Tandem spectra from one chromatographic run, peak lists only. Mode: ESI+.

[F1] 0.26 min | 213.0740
98.9723 22
114.0135 18
116.9873 24
123.0199 20
125.9882 80
129.0208 18
134.0199 18
143.9948 33
146.0351 22
162.0127 22
170.0323 17
170.9937 22
189.0169 26
196.0451 20
198.9859 16
200.0457 39
201.0076 23
209.0495 100

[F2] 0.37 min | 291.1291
101.0668 95
114.0484 57
115.0853 83
127.0402 57
160.9774 45
176.1222 40
176.9930 60
205.1352 50
219.8742 69
223.0263 100
228.9810 50
246.1246 40
249.1107 60

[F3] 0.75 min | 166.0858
79.0577 14
84.9595 36
105.9629 7
107.0517 7
108.0241 8
109.1029 6
118.9397 7
120.0455 7
120.0796 100
125.9880 13
142.0370 9
143.9982 8
146.0253 10
149.0581 9
152.0142 9
155.0176 10
162.0085 21
166.0835 59

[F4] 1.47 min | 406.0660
78.0472 6
116.0672 8
145.0298 26
146.0382 6
159.0002 5
177.0542 100
178.0579 13
199.0350 14
206.9933 5
233.0232 17
241.0390 7
242.0938 5
270.0279 7
287.0531 11
306.9900 5
307.0062 5
312.0444 8
325.0925 8

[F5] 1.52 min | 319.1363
81.0721 5
177.0603 4
181.1235 3
221.1186 7
237.0816 5
261.1289 16
271.0851 3
283.9117 3
302.1421 2
319.1342 100

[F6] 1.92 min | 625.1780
147.0655 15
175.0407 15
319.0759 28
355.0832 44
379.0895 22
385.0927 17
409.0911 15
469.1141 18
487.1201 28
505.1369 31
505.1932 14
511.1148 16
529.1354 18
589.1578 25
607.1607 86
608.1732 15
622.0292 29
625.1814 100

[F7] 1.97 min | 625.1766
325.0679 27
337.0750 15
355.0777 35
367.0792 21
381.0970 12
385.0842 23
409.0942 18
421.0935 14
439.1082 14
469.1129 15
487.1252 45
505.1291 27
571.1382 17
589.1520 30
607.1672 100
608.1652 27
622.0308 23
625.1812 94

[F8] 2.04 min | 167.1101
81.0742 48
83.0578 31
84.9599 35
88.0927 20
123.0881 57
125.9840 22
140.9579 29
143.9963 100
155.0246 40
158.0878 29
161.9954 17
164.0282 35

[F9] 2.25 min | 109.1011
78.0010 17
87.0025 12
87.0134 18
96.0090 13
109.1025 100

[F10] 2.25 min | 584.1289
256.0623 16
273.8525 18
309.0960 17
323.0594 16
337.0668 21
353.0913 17
355.0180 17
363.9852 16
375.0378 26
387.0436 34
405.0471 18
406.0529 30
417.0518 41
437.0903 24
455.0897 40
489.0522 17
518.1114 38
584.1367 100

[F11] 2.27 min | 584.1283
220.9549 12
260.1187 12
297.0713 16
309.0720 14
312.1003 13
313.0735 50
314.0771 12
325.0730 21
337.0667 12
387.0291 20
397.1545 18
408.0620 23
433.1128 13
455.0941 16
517.0475 13
565.1544 17
566.1684 14
584.1270 100

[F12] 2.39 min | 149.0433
121.9680 21
122.0143 14
130.0016 22
133.0108 28
134.0105 16
149.0463 100

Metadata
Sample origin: Citrus sinensis
Instrument: maXis 4G
Material: leaf
Extract: ethanol (100%)
Title: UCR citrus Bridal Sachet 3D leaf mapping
